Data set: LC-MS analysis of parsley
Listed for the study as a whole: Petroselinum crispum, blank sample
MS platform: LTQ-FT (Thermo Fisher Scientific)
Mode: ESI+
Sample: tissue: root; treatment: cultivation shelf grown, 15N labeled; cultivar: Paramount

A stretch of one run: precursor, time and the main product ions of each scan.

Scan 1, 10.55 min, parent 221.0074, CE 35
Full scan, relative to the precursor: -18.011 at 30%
- 121.1080[4%]
- 150.9414[7%]
- 165.0179[14%]
- 175.0842[12%]
- 179.8996[100%]
- 192.9483[8%]
- 197.9531[19%]
- 203.0810[43%]

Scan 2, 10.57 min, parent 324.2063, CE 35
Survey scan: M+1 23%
- 268.1700[100%]

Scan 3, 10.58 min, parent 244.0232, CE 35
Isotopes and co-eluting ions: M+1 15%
- 203.0173[100%]
- 220.8000[10%]
- 225.1353[6%]
- 226.1403[10%]

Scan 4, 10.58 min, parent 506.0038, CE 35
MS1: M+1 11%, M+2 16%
- 254.8462[6%]
- 370.8835[4%]
- 406.1366[25%]
- 408.0176[100%]
- 425.7716[5%]
- 427.3841[5%]
- 464.4374[18%]
- 465.2520[10%]
- 482.7834[11%]
- 487.8306[9%]

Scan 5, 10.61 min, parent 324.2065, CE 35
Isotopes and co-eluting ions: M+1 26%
- 268.1921[100%]

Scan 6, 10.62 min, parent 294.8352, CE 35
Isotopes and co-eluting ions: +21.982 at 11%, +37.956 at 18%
- 174.8660[100%]
- 196.8674[64%]
- 276.7610[7%]

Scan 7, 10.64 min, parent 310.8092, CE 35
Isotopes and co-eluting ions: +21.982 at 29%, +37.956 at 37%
- 174.8513[64%]
- 212.8208[100%]
- 292.9915[7%]

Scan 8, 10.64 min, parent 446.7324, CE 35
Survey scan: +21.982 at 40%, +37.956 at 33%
- 310.8383[100%]
- 348.8082[48%]

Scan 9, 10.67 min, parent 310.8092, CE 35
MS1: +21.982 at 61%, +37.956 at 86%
- 174.8217[62%]
- 212.8063[100%]
- 293.1266[6%]

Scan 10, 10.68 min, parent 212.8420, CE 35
- 170.8397[100%]
- 172.1555[21%]
- 194.8994[49%]
- 212.8411[72%]

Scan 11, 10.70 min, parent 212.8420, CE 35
- 69.0851[67%]
- 131.0387[48%]
- 151.1371[48%]
- 171.0050[100%]

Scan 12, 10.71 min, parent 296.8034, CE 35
- 212.8382[100%]

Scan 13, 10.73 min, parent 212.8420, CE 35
- 167.1490[100%]
- 185.2066[45%]
- 195.3015[95%]

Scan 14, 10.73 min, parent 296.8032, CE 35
- 212.8483[100%]

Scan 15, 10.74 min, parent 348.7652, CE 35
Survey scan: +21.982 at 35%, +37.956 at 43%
- 212.8178[100%]
- 264.9182[10%]
- 280.8262[16%]

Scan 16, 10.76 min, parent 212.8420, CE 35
- 125.0359[100%]
- 153.0395[51%]
- 157.0083[68%]
- 167.1317[48%]

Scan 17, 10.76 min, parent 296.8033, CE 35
- 212.8324[100%]

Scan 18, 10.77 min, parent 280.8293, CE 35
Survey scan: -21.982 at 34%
- 212.8169[100%]

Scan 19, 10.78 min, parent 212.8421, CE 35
- 88.0677[32%]
- 125.0837[26%]
- 153.0483[100%]
- 156.9630[16%]
- 183.2136[24%]
- 195.1855[67%]

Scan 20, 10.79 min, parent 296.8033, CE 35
- 212.8514[100%]

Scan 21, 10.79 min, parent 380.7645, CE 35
- 296.7881[100%]

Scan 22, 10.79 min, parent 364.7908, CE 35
- 212.8489[25%]
- 280.9323[100%]
- 296.8068[43%]

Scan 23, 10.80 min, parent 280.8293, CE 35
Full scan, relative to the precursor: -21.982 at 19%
- 212.8625[100%]

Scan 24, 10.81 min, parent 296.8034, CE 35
- 212.8337[100%]

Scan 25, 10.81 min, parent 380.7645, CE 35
- 296.8139[100%]

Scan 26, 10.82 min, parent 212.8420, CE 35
- 127.0198[100%]
- 172.0361[56%]

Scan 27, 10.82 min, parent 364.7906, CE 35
- 212.8744[26%]
- 280.8374[100%]
- 296.7748[47%]

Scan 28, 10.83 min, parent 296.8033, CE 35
- 212.8471[100%]

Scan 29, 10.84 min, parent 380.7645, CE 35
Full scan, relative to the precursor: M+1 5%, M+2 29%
- 296.8466[100%]

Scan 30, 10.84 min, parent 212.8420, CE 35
- 126.1525[100%]
- 151.0840[24%]
